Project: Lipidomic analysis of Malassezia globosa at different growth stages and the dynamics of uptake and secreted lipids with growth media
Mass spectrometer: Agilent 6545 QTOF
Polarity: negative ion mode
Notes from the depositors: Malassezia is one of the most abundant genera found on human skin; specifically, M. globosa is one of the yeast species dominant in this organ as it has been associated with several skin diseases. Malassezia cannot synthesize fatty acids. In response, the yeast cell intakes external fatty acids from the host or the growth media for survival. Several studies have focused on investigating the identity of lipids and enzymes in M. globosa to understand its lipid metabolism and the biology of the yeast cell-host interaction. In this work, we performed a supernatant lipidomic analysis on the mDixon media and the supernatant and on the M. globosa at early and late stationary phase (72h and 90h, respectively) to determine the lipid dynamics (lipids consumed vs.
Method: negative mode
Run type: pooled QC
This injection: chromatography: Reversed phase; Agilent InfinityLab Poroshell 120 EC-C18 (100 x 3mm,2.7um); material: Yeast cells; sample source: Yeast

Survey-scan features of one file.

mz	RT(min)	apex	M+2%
1417.333	17.62	2.4e3	-
1338.321	17.62	1.7e3	-
1432.331	17.62	1.6e3	-
1301.321	17.62	1.4e3	-
1304.320	17.62	1.3e3	-
1378.319	17.62	1.1e3	55
1314.299	17.62	1.1e3	-
1460.336	17.62	1.0e3	-
1365.321	17.63	1.9e3	-
1321.330	17.63	1.8e3	-
1407.325	17.63	1.6e3	-
1422.325	17.63	1.5e3	-
1362.325	17.63	1.4e3	-
1352.325	17.63	1.1e3	-
1339.321	17.63	2.4e3	62
297.049	17.63	2.2e3	-
1402.316	17.63	1.1e3	-
1462.334	17.63	1.0e3	86
1221.134	17.64	1.4e3	-
134.895	17.65	1.5e3	-
1027.164	17.66	1.3e3	-
201.023	17.67	1.1e3	-
415.323	17.68	2.0e3	-
461.331	17.68	1.1e3	-
142.925	17.68	1.1e3	-
257.937	17.69	1.2e3	-
247.023	17.70	1.2e3	-
173.006	17.71	1.2e3	-
1176.780	17.71	1.1e3	-
248.024	17.72	1.0e3	-
416.326	17.74	1.6e3	-
445.319	17.74	1.5e3	-
730.621	17.75	1.5e3	-
187.004	17.76	2.0e3	-
265.149	17.76	1.2e3	-
219.049	17.77	1.2e3	-
825.629	17.80	1.1e3	-
139.007	17.80	1.5e3	-
248.971	17.81	1.6e3	-
461.331	17.81	1.1e3	-
309.174	17.85	1.0e3	-
1025.163	17.86	1.8e3	96
102.005	17.86	1.3e3	-
1345.313	17.86	1.3e3	-
1307.302	17.86	1.2e3	-
1329.316	17.87	1.6e3	-
1333.312	17.87	1.2e3	56
1317.309	17.87	1.1e3	66
1287.305	17.88	1.1e3	-
1300.306	17.88	3.0e3	-
517.322	17.88	1.6e3	-
1346.311	17.88	1.6e3	59
1275.306	17.88	1.3e3	105
1231.315	17.89	2.2e3	-
1097.204	17.89	1.2e3	-
1330.316	17.89	2.4e3	68
1288.307	17.89	1.2e3	-
207.010	17.90	1.2e3	-
1161.167	17.90	1.3e3	-
1159.168	17.91	2.0e3	-
312.172	17.93	1.1e3	-
128.998	17.96	1.6e3	-
1271.257	17.96	1.5e3	106
132.867	17.96	1.3e3	-
192.015	17.97	1.1e3	-
148.008	17.98	1.3e3	-
133.009	17.99	2.2e3	-
206.014	18.00	1.2e3	-
218.053	18.00	1.1e3	-
1158.170	18.03	2.1e3	-
665.553	18.04	1.0e3	-
1157.170	18.05	1.8e3	-
490.318	18.05	1.3e3	-
232.013	18.05	1.1e3	-
262.038	18.07	1.1e3	-
429.304	18.09	1.5e3	-
727.537	18.11	1.0e3	-
413.308	18.11	1.1e3	-
784.548	18.12	1.7e3	-
134.865	18.12	1.5e3	-
1221.133	18.12	1.6e3	-
799.542	18.12	1.1e3	-
753.538	18.12	1.1e3	-
102.005	18.12	1.1e3	-
782.548	18.13	1.9e3	-
741.535	18.13	1.2e3	-
128.001	18.13	1.2e3	-
713.543	18.13	1.2e3	-
798.545	18.13	1.1e3	-
702.536	18.14	1.3e3	-
729.533	18.14	1.4e3	-
783.546	18.15	2.9e3	-
728.538	18.15	1.4e3	-
502.324	18.15	1.1e3	-
785.544	18.15	1.3e3	-
460.315	18.18	1.9e3	-
218.032	18.19	1.4e3	-
186.956	18.19	1.2e3	-
175.021	18.20	1.1e3	-
218.929	18.21	1.8e3	-
207.010	18.21	1.5e3	-
219.029	18.21	1.3e3	-
219.049	18.21	1.4e3	-
474.312	18.21	1.1e3	-
118.996	18.22	1.4e3	-
219.027	18.22	1.2e3	-
143.901	18.23	2.6e3	-
1012.878	18.25	2.1e3	-
113.003	18.27	1.9e3	-
335.013	18.27	1.3e3	-
221.023	18.27	1.0e3	-
1011.874	18.29	2.5e3	-
246.026	18.29	1.4e3	-
139.007	18.30	1.6e3	-
234.026	18.30	1.6e3	-
129.021	18.30	1.7e3	-
1277.102	18.30	1.1e3	-
175.874	18.31	1.2e3	-
202.998	18.31	1.1e3	-
558.332	18.33	1.5e3	-
217.035	18.33	1.1e3	-
490.316	18.33	1.1e3	-
413.309	18.34	1.1e3	-
517.322	18.36	1.9e3	-
128.999	18.36	1.4e3	-
248.025	18.36	1.0e3	-
246.064	18.37	1.4e3	-
249.022	18.38	1.2e3	-
453.290	18.38	1.1e3	-
501.307	18.39	1.1e3	-
112.006	18.40	1.5e3	-
1026.164	18.42	1.1e3	-
297.048	18.45	2.0e3	-
1477.337	18.45	1.4e3	-
1213.289	18.45	1.4e3	-
1508.348	18.45	2.0e3	-
225.026	18.45	1.8e3	-
1495.348	18.45	1.7e3	-
1462.342	18.46	3.1e3	-
1413.341	18.46	2.2e3	79
1490.354	18.46	1.2e3	-
1387.319	18.46	1.1e3	-
1217.137	18.46	3.1e3	-
1395.350	18.46	2.5e3	-
315.077	18.46	2.0e3	-
1436.343	18.46	1.5e3	-
1412.338	18.46	1.4e3	-
1478.338	18.46	1.4e3	91
1212.291	18.47	1.6e3	-
1496.349	18.47	1.3e3	67
1420.349	18.47	1.3e3	-
1491.354	18.47	2.4e3	90
1509.347	18.47	1.7e3	-
835.672	18.47	1.2e3	-
1378.341	18.47	1.1e3	-
1483.343	18.47	1.1e3	-
1388.320	18.48	1.2e3	-
1375.343	18.48	1.2e3	-
1435.343	18.48	1.2e3	-
134.865	18.49	1.7e3	-
1211.290	18.49	1.7e3	-
170.833	18.51	1.2e3	-
206.014	18.53	1.1e3	-
559.328	18.54	1.6e3	-
1160.169	18.55	1.9e3	-
1279.103	18.55	1.4e3	-
340.204	18.57	1.1e3	-
128.001	18.57	1.1e3	-
429.283	18.57	1.0e3	-
193.011	18.57	1.2e3	-
428.306	18.58	1.1e3	-
461.331	18.58	1.1e3	-
335.012	18.59	1.1e3	-
116.928	18.59	1.9e3	-
191.016	18.59	1.7e3	-
149.005	18.59	1.6e3	-
201.022	18.59	1.5e3	-
186.956	18.59	1.2e3	-
532.320	18.61	1.1e3	-
162.007	18.61	1.1e3	-
246.065	18.61	1.0e3	-
472.315	18.62	1.2e3	-
458.318	18.62	1.0e3	-
248.024	18.62	1.4e3	-
174.007	18.63	2.4e3	-
312.173	18.63	1.1e3	-
501.308	18.65	1.2e3	-
105.017	18.65	1.4e3	-
428.308	18.66	1.1e3	-
118.996	18.67	1.2e3	-
246.027	18.67	1.1e3	-
247.023	18.68	1.1e3	-
1157.169	18.69	3.0e3	98
147.009	18.70	2.2e3	-
490.318	18.70	1.1e3	-
156.014	18.71	1.4e3	-
233.031	18.72	1.0e3	-
235.022	18.73	1.1e3	-
1098.203	18.74	1.0e3	-
490.314	18.75	1.1e3	-
187.003	18.76	1.8e3	-
233.008	18.77	1.8e3	-
445.318	18.78	1.6e3	-
232.012	18.78	1.4e3	-
105.017	18.78	1.3e3	-
1404.332	18.78	1.3e3	-
186.007	18.79	1.6e3	-
1351.324	18.79	1.2e3	39
1381.318	18.80	1.7e3	-
1405.334	18.80	1.4e3	60
1403.336	18.80	1.3e3	-
1305.333	18.81	1.7e3	-
1349.326	18.81	1.0e3	-
1347.275	18.86	2.0e3	-
1232.281	18.86	1.1e3	73
1345.276	18.86	1.7e3	-
297.048	18.87	1.2e3	-
134.894	18.87	1.1e3	-
1346.275	18.88	2.1e3	-
1278.103	18.88	1.4e3	-
162.007	18.90	1.3e3	-
1160.169	18.92	1.6e3	-
191.016	18.96	1.9e3	-
248.972	18.97	1.6e3	-
216.016	18.97	1.3e3	-
452.296	18.97	1.2e3	-
309.174	18.98	1.1e3	-
381.234	18.98	1.3e3	-
134.865	19.02	1.6e3	-
429.305	19.03	1.1e3	-
102.005	19.03	1.2e3	-
1055.046	19.03	1.1e3	-
103.002	19.04	2.7e3	-
128.002	19.05	1.2e3	-
1057.046	19.06	1.1e3	-
146.012	19.07	2.0e3	-
104.997	19.09	1.9e3	-
129.003	19.10	1.0e3	-
142.925	19.11	1.1e3	-
175.003	19.13	2.0e3	-
297.154	19.14	1.0e3	-
680.622	19.15	1.5e3	-
175.021	19.16	1.2e3	-
202.019	19.17	2.4e3	-
163.004	19.18	1.5e3	-
1248.221	19.18	1.1e3	-
1310.125	19.20	1.2e3	51
167.039	19.21	1.1e3	-
1489.358	19.21	1.5e3	-
1249.220	19.21	1.3e3	-
1536.362	19.22	2.8e3	-
143.901	19.22	2.3e3	-
297.048	19.22	2.0e3	-
1487.361	19.22	1.7e3	-
1623.361	19.22	1.1e3	81
1510.362	19.23	1.3e3	-
1470.369	19.23	2.9e3	83
1565.371	19.23	1.5e3	-
1551.357	19.23	1.1e3	-
149.009	19.24	3.2e3	-
1495.367	19.24	3.0e3	-
1486.359	19.24	1.3e3	-
871.679	19.24	1.2e3	-
1469.367	19.24	1.8e3	-
1556.363	19.24	1.1e3	-
1494.367	19.24	1.0e3	-
1488.360	19.25	1.5e3	-
1596.365	19.25	1.0e3	-
315.077	19.26	2.2e3	-
416.326	19.26	1.9e3	-
1100.200	19.27	1.2e3	-
415.322	19.29	1.8e3	-
1097.204	19.29	1.4e3	-
1099.202	19.29	1.8e3	-
247.061	19.30	1.1e3	-
104.997	19.31	1.9e3	-
149.007	19.31	1.5e3	-
128.998	19.31	1.6e3	-
174.007	19.32	1.9e3	-
1502.158	19.36	1.8e3	-
472.315	19.36	1.1e3	-
558.332	19.36	1.5e3	-
1285.309	19.36	1.4e3	86
1499.158	19.37	1.5e3	-
501.323	19.37	1.2e3	-
102.005	19.39	1.1e3	-
104.001	19.41	1.2e3	-
1177.178	19.41	1.3e3	-
1087.130	19.41	1.3e3	-
1085.130	19.41	1.1e3	-
1176.177	19.41	1.0e3	-
235.023	19.42	1.1e3	-
1561.124	19.42	1.1e3	-
175.873	19.44	1.2e3	-
1500.158	19.46	1.9e3	-
139.007	19.46	1.8e3	-
248.972	19.46	1.5e3	-
201.023	19.47	1.2e3	-
501.308	19.48	1.4e3	-
532.320	19.48	1.1e3	-
490.316	19.48	1.1e3	-
462.314	19.48	1.4e3	-
1501.158	19.49	2.0e3	-
769.567	19.49	1.5e3	-
206.014	19.49	1.4e3	-
712.581	19.50	1.9e3	-
811.579	19.50	1.6e3	-
257.938	19.50	1.2e3	-
812.579	19.51	1.5e3	-
515.353	19.51	1.2e3	-
810.580	19.52	1.3e3	-
335.013	19.52	1.3e3	-
461.330	19.53	1.4e3	-
235.023	19.54	1.3e3	-
459.315	19.54	1.7e3	-
513.327	19.54	1.5e3	-
1217.136	19.54	1.2e3	-
156.014	19.55	1.3e3	-
216.015	19.55	1.1e3	-
418.326	19.56	1.1e3	-
415.323	19.57	1.2e3	-
340.204	19.57	1.1e3	-
429.304	19.58	1.5e3	-
415.318	19.58	1.1e3	-
255.234	19.59	1.1e3	-
1477.354	19.59	1.2e3	-
105.017	19.60	1.5e3	-
1425.347	19.60	1.3e3	70
460.315	19.61	2.0e3	-
1379.353	19.61	1.6e3	-
1448.345	19.61	2.1e3	-
326.188	19.61	1.3e3	-
1423.344	19.61	1.1e3	-
128.002	19.61	1.1e3	-
1465.343	19.61	1.1e3	62
1480.354	19.62	1.4e3	-
1503.156	19.62	1.3e3	-
1437.343	19.62	1.3e3	-
1277.102	19.62	1.0e3	-
1500.160	19.62	1.5e3	-
235.023	19.62	1.2e3	-
413.309	19.62	1.0e3	-
1281.101	19.63	1.2e3	-
1278.103	19.65	1.5e3	73
170.833	19.66	1.1e3	-
297.048	19.68	1.2e3	-
1419.294	19.70	2.2e3	-
219.049	19.70	1.5e3	-
1305.297	19.70	1.1e3	-
232.013	19.70	1.7e3	-
248.971	19.70	1.2e3	-
187.004	19.74	2.1e3	-
204.997	19.74	1.5e3	-
218.052	19.74	1.1e3	-
233.009	19.74	2.0e3	-
457.300	19.75	1.3e3	-
1027.868	19.75	1.3e3	-
128.002	19.75	1.1e3	-
186.007	19.76	1.9e3	-
145.049	19.78	1.4e3	-
173.006	19.78	1.1e3	-
694.639	19.80	1.3e3	-
755.625	19.80	1.3e3	-
543.317	19.83	1.0e3	-
453.291	19.86	1.0e3	-
415.322	19.88	1.2e3	-
415.319	19.88	1.8e3	-
134.894	19.88	1.2e3	-
218.031	19.89	1.1e3	-
909.688	19.90	1.3e3	-
1640.389	19.91	1.1e3	-
1610.380	19.92	2.4e3	-
1630.382	19.92	1.1e3	56
1543.386	19.92	2.1e3	-
1562.375	19.92	1.4e3	51
908.185	19.92	1.2e3	-
1639.389	19.93	1.2e3	-
1569.385	19.93	2.6e3	-
297.048	19.93	2.0e3	-
203.015	19.93	1.3e3	-
910.187	19.93	1.0e3	-
1698.380	19.94	1.1e3	84
429.303	19.99	1.5e3	-
413.309	20.00	1.2e3	-
217.012	20.01	1.1e3	-
145.049	20.03	1.2e3	-
190.019	20.03	1.5e3	-
312.173	20.04	1.0e3	-
104.001	20.04	1.0e3	-
143.901	20.04	2.6e3	-
186.957	20.05	1.4e3	-
202.019	20.05	1.4e3	-
147.009	20.09	1.7e3	-
1439.190	20.09	1.1e3	-
297.154	20.10	1.2e3	-
133.009	20.12	1.4e3	-
132.013	20.14	1.3e3	-
174.025	20.14	1.1e3	-
142.925	20.16	1.0e3	-
1360.326	20.18	1.3e3	71
